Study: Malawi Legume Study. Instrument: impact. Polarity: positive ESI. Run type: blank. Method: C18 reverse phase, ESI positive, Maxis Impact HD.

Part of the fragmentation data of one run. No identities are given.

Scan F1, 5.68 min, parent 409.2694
mz = 139.007 152.995 268.980 371.163 378.139 401.666 406.755 407.261 407.762 409.270
Abund = 7 6 7 8 7 6 9 9 6 100

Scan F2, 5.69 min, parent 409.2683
mz = 176.024 178.124 225.167 237.120 295.072 337.272 382.011 397.015 406.762 409.265
Abund = 7 8 6 9 7 9 7 8 15 100

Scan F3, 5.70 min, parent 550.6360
mz = 296.329 298.347 299.350 550.630
Abund = 1 10 3 100

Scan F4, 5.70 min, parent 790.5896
mz = 117.090 168.042 175.133 176.146 184.074 773.461 773.557 774.565 788.888 790.588
Abund = 29 6 18 6 14 6 8 8 13 100

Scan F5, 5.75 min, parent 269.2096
mz = 83.083 109.099 129.131 151.149 204.113 205.002 238.154 253.183 254.143 269.210
Abund = 7 8 7 7 7 9 10 8 7 100

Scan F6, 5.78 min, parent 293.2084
mz = 150.122 151.078 162.114 177.071 250.095 263.983 265.187 291.173 291.233 293.208
Abund = 8 7 8 8 8 8 9 10 8 100

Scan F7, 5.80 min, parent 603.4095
mz = 168.040 190.974 211.152 231.049 250.987 337.112 520.962 559.082 569.022 603.407
Abund = 6 7 6 7 7 6 5 7 8 100

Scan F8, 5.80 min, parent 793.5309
mz = 161.988 184.080 206.041 381.172 413.950 475.105 707.453 773.161 790.620 793.530
Abund = 13 13 16 11 11 11 13 16 18 100

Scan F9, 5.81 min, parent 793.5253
mz = 101.062 250.065 299.057 400.346 403.252 506.921 537.626 789.899 791.596 793.529
Abund = 8 7 7 7 7 8 7 15 7 100

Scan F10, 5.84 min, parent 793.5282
mz = 138.994 175.021 314.366 501.880 623.365 632.250 760.943 789.899 790.582 793.530
Abund = 4 4 4 4 4 4 5 7 4 100

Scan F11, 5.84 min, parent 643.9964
mz = 109.025 127.041 173.017 207.006 225.015 243.015 281.049 317.062 629.327 642.404
Abund = 16 13 22 34 14 10 25 100 25 11

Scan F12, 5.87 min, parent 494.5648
mz = 216.065 259.004 298.364 313.267 353.302 363.137 461.290 472.531 481.375 494.567
Abund = 8 7 7 5 13 6 5 6 5 100

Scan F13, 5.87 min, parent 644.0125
mz = 155.010 173.022 190.065 207.006 242.288 245.032 281.044 317.067 496.476 644.009
Abund = 11 24 8 45 11 8 13 100 9 30

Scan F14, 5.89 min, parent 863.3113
mz = 242.286 431.157 439.325 453.299 492.365 510.354 540.896 622.029 715.024 771.011
Abund = 58 11 8 7 8 7 10 100 8 8

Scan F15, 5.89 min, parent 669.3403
mz = 190.963 265.007 309.137 317.063 322.281 339.019 339.041 515.311 622.016 623.028
Abund = 46 62 61 99 49 54 50 100 78 72

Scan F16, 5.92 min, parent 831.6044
mz = 115.078 117.091 118.095 175.130 233.175 291.217 349.257 407.296 465.338 831.610
Abund = 24 100 11 92 40 23 28 12 10 24

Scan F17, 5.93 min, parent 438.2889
mz = 81.032 172.944 186.125 215.147 219.041 237.046 325.103 435.752 435.784 438.289
Abund = 2 3 2 2 2 3 3 3 4 100

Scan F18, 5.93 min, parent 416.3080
mz = 99.076 117.091 133.093 135.108 146.113 175.133 176.132 233.174 291.218 416.304
Abund = 15 100 13 13 29 56 15 40 13 14

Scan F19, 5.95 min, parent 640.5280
mz = 101.096 143.009 199.074 242.284 299.162 399.251 400.257
Abund = 9 4 22 17 26 100 28

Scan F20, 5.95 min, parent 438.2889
mz = 81.029 175.131 233.181 293.211 422.130 424.510 435.274 435.782 436.213 438.289
Abund = 3 4 3 3 3 3 3 3 4 100

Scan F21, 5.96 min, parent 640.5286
mz = 101.096 199.073 225.097 242.283 243.285 299.162 300.163 399.252 400.253 401.262
Abund = 7 21 4 27 6 17 6 100 22 8

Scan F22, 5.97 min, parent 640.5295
mz = 101.098 199.075 242.284 243.291 284.318 299.161 300.165 399.251 400.254 401.270
Abund = 6 25 23 9 4 24 6 100 23 8

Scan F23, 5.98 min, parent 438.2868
mz = 203.110 243.148 248.982 261.010 339.231 382.981 403.341 435.781 436.286 438.291
Abund = 3 4 4 4 3 4 4 3 4 100

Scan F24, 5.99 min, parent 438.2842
mz = 264.950 321.188 326.979 331.217 386.034 400.322 406.025 425.892 435.774 438.289
Abund = 4 4 3 4 5 3 3 3 4 100

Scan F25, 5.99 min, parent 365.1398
mz = 85.027 133.975 139.125 183.125 184.069 229.077 271.148 347.270 359.147 365.135
Abund = 7 11 10 6 6 8 7 7 6 100

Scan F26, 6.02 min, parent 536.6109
mz = 242.288 297.013 455.309 461.225 474.664 504.016 533.334 533.857 534.329 536.614
Abund = 10 9 9 8 9 8 24 15 11 100

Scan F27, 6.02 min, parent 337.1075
mz = 123.117 149.023 180.100 253.078 277.220 296.106 331.213 335.235 335.317 337.105
Abund = 5 11 6 5 6 5 5 8 10 100

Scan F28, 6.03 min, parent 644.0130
mz = 183.006 207.006 243.022 281.043 317.063 399.249 477.374 548.622 629.318 644.008
Abund = 9 28 9 15 100 15 9 12 9 43

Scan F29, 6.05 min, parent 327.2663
mz = 77.007 95.018 97.101 117.087 155.976 287.161 307.221 310.311 311.297 312.335
Abund = 89 100 30 24 31 26 44 49 31 51

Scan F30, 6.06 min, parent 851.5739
mz = 139.042 158.985 199.142 458.313 703.253 729.928 743.105 781.173 848.620 851.574
Abund = 7 7 8 7 8 7 7 9 14 100

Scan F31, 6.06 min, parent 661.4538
mz = 142.951 221.141 242.282 262.894 460.278 522.523 589.556 623.749 640.772 661.454
Abund = 12 10 14 9 10 11 17 10 9 100

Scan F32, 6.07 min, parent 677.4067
mz = 89.059 184.074 229.110 243.285 287.170 326.106 538.510 631.391 674.539 677.408
Abund = 14 28 14 22 12 14 16 23 13 100

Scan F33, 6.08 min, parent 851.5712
mz = 121.100 188.179 274.086 407.049 463.364 484.143 568.938 741.824 847.937 851.572
Abund = 4 4 5 3 3 4 4 5 4 100

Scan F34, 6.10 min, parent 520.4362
mz = 242.227 242.285 243.287 270.273 270.317 298.350 299.346 517.330
Abund = 6 100 17 4 15 23 8 4

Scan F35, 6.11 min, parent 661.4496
mz = 175.137 242.282 280.263 290.033 306.667 513.204 522.541 626.990 657.241 661.449
Abund = 6 9 6 5 6 8 9 6 6 100

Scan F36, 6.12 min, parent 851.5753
mz = 93.878 168.117 318.160 319.255 430.288 477.669 520.251 849.581 849.634 851.571
Abund = 8 6 7 6 6 5 8 6 6 100

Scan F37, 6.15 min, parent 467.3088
mz = 87.037 140.031 212.246 233.184 247.027 279.049 313.279 423.995 427.316 467.310
Abund = 4 4 4 9 6 4 6 5 6 100

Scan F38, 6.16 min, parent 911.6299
mz = 117.091 123.003 184.075 345.031 429.247 505.336 907.675 908.690 908.999 911.631
Abund = 1 1 1 1 1 1 3 1 1 100

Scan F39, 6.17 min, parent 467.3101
mz = 85.098 121.066 202.991 233.177 242.291 327.294 411.031 439.239 464.305 467.309
Abund = 3 3 4 4 3 3 3 3 5 100

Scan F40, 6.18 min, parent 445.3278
mz = 77.062 99.081 117.091 118.092 135.101 146.112 149.024 175.135 233.175 291.216
Abund = 9 10 100 10 11 11 8 52 13 20

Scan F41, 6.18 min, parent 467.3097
mz = 101.080 175.131 259.866 271.245 272.719 299.215 314.266 327.273 371.250 467.311
Abund = 4 6 3 4 3 3 3 3 3 100

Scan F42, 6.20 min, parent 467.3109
mz = 81.030 117.092 215.145 242.292 313.281 464.295 464.434 464.798 465.307 467.311
Abund = 5 6 3 2 4 5 3 3 2 100

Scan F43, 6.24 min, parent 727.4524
mz = 269.134 329.194 419.224 429.172 435.034 473.038 534.278 638.515 717.761 724.491
Abund = 88 79 79 73 73 88 100 79 79 82

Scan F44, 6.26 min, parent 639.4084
mz = 139.109 156.077 242.276 272.155 283.265 314.144 553.302 636.462 637.382 639.406
Abund = 10 10 9 10 10 13 20 9 21 100

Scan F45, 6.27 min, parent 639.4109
mz = 186.083 199.099 215.093 274.093 297.062 323.245 488.729 602.985 607.036 639.413
Abund = 5 4 4 4 4 4 4 4 5 100

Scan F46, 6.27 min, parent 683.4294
mz = 89.057 266.123 293.178 353.269 401.241 429.088 442.305 602.995 631.092 683.432
Abund = 7 7 6 6 6 5 5 6 10 100

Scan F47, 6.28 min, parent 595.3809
mz = 87.045 416.262 431.198 501.013 509.273 543.538 549.384 555.603 593.339 595.382
Abund = 13 9 9 11 8 10 9 8 16 100

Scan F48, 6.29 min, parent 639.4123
mz = 103.049 242.294 261.184 264.167 309.905 315.123 510.354 540.053 637.248 639.411
Abund = 7 8 8 11 9 8 7 8 7 100

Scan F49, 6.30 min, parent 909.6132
mz = 186.961 363.089 385.184 539.021 629.569 663.374 846.408 905.656 906.646 909.614
Abund = 8 7 7 7 7 7 9 7 7 100

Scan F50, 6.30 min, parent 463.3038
mz = 83.006 149.125 214.146 215.081 309.202 313.266 375.135 440.049 460.261 463.303
Abund = 8 7 8 9 9 7 7 11 9 100

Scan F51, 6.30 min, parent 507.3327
mz = 161.136 167.145 195.001 285.302 313.270 314.299 357.207 421.227 439.056 507.333
Abund = 7 7 28 8 14 9 8 7 8 100

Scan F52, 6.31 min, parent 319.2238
mz = 128.073 129.857 151.113 219.228 245.150 276.735 309.138 314.007 317.206 319.224
Abund = 5 5 6 7 5 5 5 5 13 100

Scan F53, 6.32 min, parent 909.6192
mz = 103.048 261.971 277.063 427.390 494.800 669.328 791.510 852.137 907.681 909.621
Abund = 6 8 5 7 7 7 5 6 6 100

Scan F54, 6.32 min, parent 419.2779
mz = 119.028 149.025 155.071 210.043 268.112 341.239 358.771 381.180 390.190 419.277
Abund = 8 8 10 8 13 10 9 10 9 100

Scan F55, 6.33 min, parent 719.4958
mz = 117.095 123.045 168.954 184.075 266.294 495.301 555.229 664.291 707.563 719.497
Abund = 7 8 7 11 5 5 5 5 7 100

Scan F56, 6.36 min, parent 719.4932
mz = 97.101 184.067 198.969 217.065 237.079 295.187 303.182 677.454 701.068 719.495
Abund = 3 4 3 3 3 3 3 6 4 100

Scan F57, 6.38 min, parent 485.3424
mz = 117.087 146.116 175.106 175.132 231.018 291.225 313.275 314.273 465.390 485.336
Abund = 26 15 13 12 12 16 100 30 13 21

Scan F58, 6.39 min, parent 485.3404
mz = 81.029 117.091 173.020 175.136 186.127 215.150 302.207 311.754 313.275 314.281
Abund = 13 51 9 48 8 10 8 8 100 24

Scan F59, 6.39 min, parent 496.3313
mz = 117.093 186.119 215.144 353.303 390.263 493.320 493.830 494.516 494.570 496.330
Abund = 5 3 2 5 2 5 3 2 17 100

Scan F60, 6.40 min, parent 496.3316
mz = 81.031 117.090 175.133 186.123 302.709 313.273 493.322 493.830 494.563 496.330
Abund = 4 4 4 6 2 2 7 3 11 100

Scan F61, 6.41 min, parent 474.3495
mz = 99.076 101.094 117.091 118.094 146.114 175.133 176.140 233.174 304.206 474.344
Abund = 9 10 100 11 28 61 8 37 7 8

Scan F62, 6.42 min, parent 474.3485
mz = 77.061 108.086 117.091 118.095 135.101 146.109 175.133 176.133 233.177 291.218
Abund = 5 7 100 11 6 9 63 8 15 11

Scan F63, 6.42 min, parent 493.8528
mz = 81.031 85.101 117.091 175.133 186.123 204.155 215.150 233.177 244.165 353.302
Abund = 100 51 91 46 59 50 85 38 49 69

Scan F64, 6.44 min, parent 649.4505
mz = 109.029 127.041 171.003 207.009 243.030 279.181 317.062 488.662 565.194 649.455
Abund = 4 5 4 4 4 4 24 4 4 100

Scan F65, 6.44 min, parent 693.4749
mz = 103.075 136.088 194.107 498.720 539.136 550.558 552.538 553.534 690.629 693.475
Abund = 5 4 4 4 4 5 10 13 4 100

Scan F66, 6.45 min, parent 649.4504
mz = 166.094 184.075 281.051 317.059 318.068 508.503 585.558 598.753 629.339 649.448
Abund = 3 3 4 14 5 3 3 3 3 100

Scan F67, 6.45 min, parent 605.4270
mz = 133.084 169.136 184.022 242.027 282.288 288.146 353.138 573.365 603.398 605.423
Abund = 3 2 2 2 2 2 2 3 3 100

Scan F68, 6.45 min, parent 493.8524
mz = 99.043 99.079 117.095 166.086 175.133 186.127 233.178 353.280 445.235 452.732
Abund = 61 61 70 67 100 87 94 58 58 63

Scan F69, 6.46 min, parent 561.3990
mz = 133.083 286.061 318.169 367.283 377.181 503.364 505.547 517.029 543.408 561.398
Abund = 2 2 2 2 2 2 2 2 3 100

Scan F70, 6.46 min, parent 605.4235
mz = 209.129 243.290 268.977 483.943 509.136 586.945 603.322 603.464 603.607 605.425
Abund = 3 3 5 3 4 3 4 6 3 100

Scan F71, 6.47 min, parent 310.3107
mz = 79.053 97.103 125.062 153.165 156.026 173.011 214.871 233.136 239.049 277.186
Abund = 57 57 74 94 77 63 63 100 77 74

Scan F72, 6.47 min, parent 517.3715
mz = 100.110 136.078 184.075 195.007 228.001 270.317 353.738 437.313 447.219 517.374
Abund = 2 3 4 2 2 4 3 2 3 100

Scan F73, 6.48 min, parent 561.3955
mz = 133.088 188.991 223.092 259.111 267.265 279.206 314.208 530.148 544.461 561.398
Abund = 5 6 6 6 7 6 6 9 6 100

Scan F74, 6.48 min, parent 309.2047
mz = 95.085 111.080 146.076 192.181 217.865 221.156 246.076 251.239 301.190 309.206
Abund = 8 7 8 8 8 9 7 7 9 100

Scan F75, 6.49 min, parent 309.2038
mz = 85.031 111.043 129.054 264.085 282.021 290.076 293.293 307.159 307.192 309.206
Abund = 4 8 4 4 5 4 5 4 5 100

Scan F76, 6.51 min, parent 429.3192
mz = 85.034 107.070 133.087 153.089 193.117 217.084 241.162 324.334 427.310 429.319
Abund = 2 2 3 2 2 2 2 3 2 100

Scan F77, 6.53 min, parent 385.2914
mz = 109.103 129.055 134.979 231.123 246.232 268.999 309.294 324.326 383.323 385.294
Abund = 4 5 4 5 5 5 5 13 5 100

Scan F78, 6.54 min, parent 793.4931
mz = 154.096 177.022 184.071 264.271 538.519 729.112 747.486 789.900 790.578 793.493
Abund = 11 11 17 11 24 13 16 14 17 100

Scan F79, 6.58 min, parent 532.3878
mz = 158.958 195.008 203.114 208.018 220.025 254.119 254.169 284.327 524.335 532.390
Abund = 3 3 3 3 3 3 3 3 3 100

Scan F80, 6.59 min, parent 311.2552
mz = 97.099 104.097 211.087 213.162 226.124 302.181 305.979 309.289 309.329 311.257
Abund = 6 6 7 7 9 8 6 6 7 100

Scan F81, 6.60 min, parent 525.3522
mz = 298.345 341.304 509.411 522.598 523.601 525.352
Abund = 5 6 6 100 50 20

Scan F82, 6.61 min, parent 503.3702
mz = 77.060 115.076 117.091 118.091 146.116 175.134 233.171 291.216 313.268 501.344
Abund = 11 7 100 8 17 65 19 16 9 45

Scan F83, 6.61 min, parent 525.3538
mz = 298.349 522.599 523.603 525.352
Abund = 4 100 55 38

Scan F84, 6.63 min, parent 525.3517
mz = 117.091 270.317 522.598 523.602 525.353
Abund = 5 5 100 52 66

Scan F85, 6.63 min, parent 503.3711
mz = 108.083 115.075 117.091 118.091 137.104 146.115 157.123 175.132 233.173 501.337
Abund = 9 10 100 12 9 12 11 79 31 16

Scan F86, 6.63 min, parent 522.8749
mz = 117.091 184.074 186.126 215.148 270.316 271.320 296.332 298.347 341.310 509.402
Abund = 76 30 32 30 100 35 29 80 29 29

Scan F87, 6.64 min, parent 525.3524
mz = 341.305 522.599 523.601 525.353
Abund = 5 100 50 93

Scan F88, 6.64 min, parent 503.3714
mz = 99.081 101.097 115.079 117.091 146.109 175.133 233.175 291.224 349.260 501.334
Abund = 16 6 7 100 7 55 17 8 6 11

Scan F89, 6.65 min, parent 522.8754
mz = 117.089 175.131 186.124 215.146 270.319 271.319 298.347 299.351 341.313 509.409
Abund = 100 46 47 30 82 40 75 35 17 24

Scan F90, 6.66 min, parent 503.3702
mz = 99.081 108.086 115.074 117.091 146.113 166.127 175.133 233.174 291.213 501.339
Abund = 20 13 10 100 21 7 92 54 12 9

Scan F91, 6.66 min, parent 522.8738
mz = 81.033 117.091 186.130 215.150 270.319 298.347 299.349 300.354 341.311 389.253
Abund = 20 87 31 23 75 100 32 19 30 21

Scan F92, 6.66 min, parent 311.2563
mz = 109.103 125.130 137.060 149.024 158.107 158.155 277.251 309.190 309.327 311.255
Abund = 2 2 2 3 2 2 2 2 4 100

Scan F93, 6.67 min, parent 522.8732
mz = 117.091 175.135 186.124 215.146 233.171 270.316 298.348 327.214 341.305 509.402
Abund = 100 45 30 32 28 57 81 26 30 26

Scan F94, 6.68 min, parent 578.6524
mz = 296.325 298.345 299.349 324.372 326.376 383.471 575.417 576.420 578.659
Abund = 2 5 2 2 3 3 46 33 100

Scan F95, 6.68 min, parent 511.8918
mz = 81.031 99.080 117.091 133.086 175.132 186.125 215.151 233.173 339.292 487.337
Abund = 27 14 100 32 24 57 26 14 29 14

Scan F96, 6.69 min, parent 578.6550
mz = 276.129 298.337 575.305 575.413 576.416 578.660
Abund = 3 3 6 69 44 100

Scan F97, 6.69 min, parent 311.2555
mz = 75.026 89.057 97.100 161.091 173.016 205.020 241.907 283.166 309.143 311.259
Abund = 8 8 7 7 7 8 11 8 8 100

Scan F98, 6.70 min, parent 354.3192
mz = 95.017 117.076 131.090 263.237 313.294 331.306 332.303 338.341 339.343 354.319
Abund = 14 24 25 13 13 100 26 26 17 83

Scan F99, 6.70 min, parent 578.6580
mz = 133.088 298.351 326.378 574.229 575.417 576.417 576.807 578.662
Abund = 2 7 4 2 52 47 3 100

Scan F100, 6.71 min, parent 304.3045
mz = 80.047 83.022 85.104 136.933 144.101 171.011 274.887 286.290 300.121 304.301
Abund = 5 5 5 7 6 8 5 7 6 100

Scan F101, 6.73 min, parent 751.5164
mz = 85.098 123.008 177.094 184.072 359.247 423.263 503.058 662.803 711.062 751.518
Abund = 4 4 4 5 4 4 3 4 4 100

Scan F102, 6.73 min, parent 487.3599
mz = 247.060 275.260 313.270 314.275 315.238 339.248 367.849 472.165 485.363 487.361
Abund = 2 2 12 3 2 2 2 2 2 100

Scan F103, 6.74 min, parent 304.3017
mz = 80.047 85.102 161.066 211.202 247.060 251.926 259.134 287.162 289.334 304.303
Abund = 5 7 6 5 5 4 4 4 7 100

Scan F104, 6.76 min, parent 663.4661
mz = 194.997 295.119 338.877 420.323 452.999 522.510 523.470 624.991 661.454 663.465
Abund = 3 3 3 4 3 4 5 4 3 100

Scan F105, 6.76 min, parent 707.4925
mz = 130.109 184.076 303.203 563.525 566.497 566.556 622.527 703.566 704.590 707.493
Abund = 8 50 9 9 9 23 8 11 8 100

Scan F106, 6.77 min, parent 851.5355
mz = 126.058 186.078 204.083 314.281 516.137 606.553 646.622 805.524 847.591 851.535
Abund = 12 14 13 10 11 9 10 20 14 100

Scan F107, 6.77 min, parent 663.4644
mz = 121.018 358.425 491.129 522.523 523.480 525.517 629.000 638.101 661.358 663.467
Abund = 4 3 3 6 4 3 4 4 4 100

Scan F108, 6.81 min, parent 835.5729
mz = 180.997 184.073 213.003 281.174 357.345 480.340 617.132 619.403 833.617 835.580
Abund = 4 5 5 4 4 4 6 4 4 100

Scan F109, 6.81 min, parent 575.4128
mz = 243.287 326.382 347.177 466.741 477.415 517.809 529.784 573.128 573.441 575.413
Abund = 4 10 3 3 3 3 3 3 3 100

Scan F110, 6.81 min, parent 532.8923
mz = 117.092 175.133 531.391
Abund = 7 15 100

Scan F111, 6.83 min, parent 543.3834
mz = 81.032 99.080 117.091 157.103 175.136 186.124 233.176 244.165 291.215 541.499
Abund = 39 20 100 15 42 74 38 15 19 23

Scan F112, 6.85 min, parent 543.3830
mz = 81.031 117.091 157.105 175.134 186.124 215.146 233.175 244.169 291.215 541.501
Abund = 35 100 24 57 70 32 35 22 13 12

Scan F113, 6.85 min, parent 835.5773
mz = 184.075 204.087 562.201 577.540 738.505 793.525 831.287 831.604 832.633 835.577
Abund = 3 3 3 3 3 2 3 4 2 100

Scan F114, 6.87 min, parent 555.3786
mz = 298.348 299.354 551.633 552.637 553.636 555.377
Abund = 5 5 24 100 15 30

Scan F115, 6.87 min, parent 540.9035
mz = 81.029 117.091 135.098 175.133 186.124 215.147 233.173 273.187 389.249 537.623
Abund = 17 100 10 69 32 18 13 9 9 12

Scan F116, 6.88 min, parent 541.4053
mz = 81.032 99.080 117.090 157.101 175.132 186.125 215.145 233.175 291.216 389.254
Abund = 34 12 100 14 37 57 15 37 18 12

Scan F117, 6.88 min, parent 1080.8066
mz = 117.091 158.129 175.134 233.167 349.254 519.277 704.521 797.577 1078.069 1080.803
Abund = 55 24 29 40 23 28 22 23 19 100

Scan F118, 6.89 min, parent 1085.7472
mz = 100.955 117.090 159.124 184.072 384.238 506.239 902.029 1081.799 1083.764 1085.758
Abund = 1 2 1 2 2 2 1 2 2 100
